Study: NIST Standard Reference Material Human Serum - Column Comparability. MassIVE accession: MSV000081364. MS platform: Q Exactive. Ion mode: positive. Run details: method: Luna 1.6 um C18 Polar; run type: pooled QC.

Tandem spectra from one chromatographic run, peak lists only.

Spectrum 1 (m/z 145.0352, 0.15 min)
masses = [56.965, 84.960, 85.963, 97.008, 98.097, 102.970, 120.981, 121.966, 122.019, 138.991];
heights = [5, 100, 2, 3, 3, 32, 22, 7, 38, 3];

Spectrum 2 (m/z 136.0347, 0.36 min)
masses = [53.940, 84.960, 91.054, 97.008, 99.003, 113.019, 122.019, 126.955, 136.035];
heights = [2, 9, 8, 12, 16, 39, 100, 5, 26];

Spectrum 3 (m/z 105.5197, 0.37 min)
masses = [56.965, 72.937, 77.999, 79.018, 86.006, 87.004, 88.004, 88.023, 90.948, 96.009, 97.010];
heights = [10, 8, 4, 8, 2, 100, 3, 8, 7, 17, 3];

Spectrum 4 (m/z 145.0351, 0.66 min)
masses = [56.965, 84.960, 85.963, 97.008, 102.970, 120.981, 121.966, 122.019, 138.991];
heights = [5, 100, 3, 6, 31, 21, 11, 69, 3];

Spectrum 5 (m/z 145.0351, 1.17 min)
masses = [56.965, 84.960, 85.963, 97.008, 102.970, 120.981, 121.966, 122.019, 138.991];
heights = [3, 100, 2, 4, 30, 21, 9, 58, 3];

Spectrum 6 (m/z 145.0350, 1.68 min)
masses = [56.965, 84.960, 85.963, 97.007, 102.970, 120.981, 121.966, 122.019, 138.991];
heights = [4, 100, 2, 6, 31, 23, 9, 66, 4];

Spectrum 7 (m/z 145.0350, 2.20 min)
masses = [56.965, 84.960, 85.963, 97.008, 102.970, 120.981, 121.966, 122.019, 138.991];
heights = [4, 100, 3, 6, 31, 22, 10, 61, 2];

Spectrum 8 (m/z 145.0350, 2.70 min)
masses = [56.965, 84.960, 97.008, 102.970, 120.981, 121.966, 122.019, 138.991];
heights = [5, 100, 8, 35, 21, 11, 70, 4];

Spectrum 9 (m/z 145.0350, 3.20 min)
masses = [56.965, 62.929, 84.960, 85.963, 97.008, 102.970, 120.981, 121.966, 122.019, 138.991];
heights = [4, 3, 100, 2, 7, 30, 20, 22, 88, 3];

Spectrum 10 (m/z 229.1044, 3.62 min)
masses = [90.947, 107.085, 123.117, 229.105];
heights = [5, 21, 41, 100];

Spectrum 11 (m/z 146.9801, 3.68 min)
masses = [58.065, 64.928, 72.086, 84.960, 88.952, 97.008, 102.970, 105.954, 106.963, 118.894, 120.023, 122.019, 123.023, 123.964, 124.015, 124.974, 142.025];
heights = [2, 18, 3, 22, 25, 27, 5, 5, 4, 3, 4, 13, 10, 100, 95, 3, 13];

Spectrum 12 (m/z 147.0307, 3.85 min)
masses = [64.928, 84.960, 88.953, 95.057, 97.007, 102.970, 105.954, 106.963, 120.024, 120.981, 122.019, 123.022, 123.964, 124.015, 124.974, 130.008, 142.025, 147.031];
heights = [13, 15, 22, 3, 25, 4, 6, 5, 3, 4, 17, 11, 100, 77, 4, 4, 7, 3];
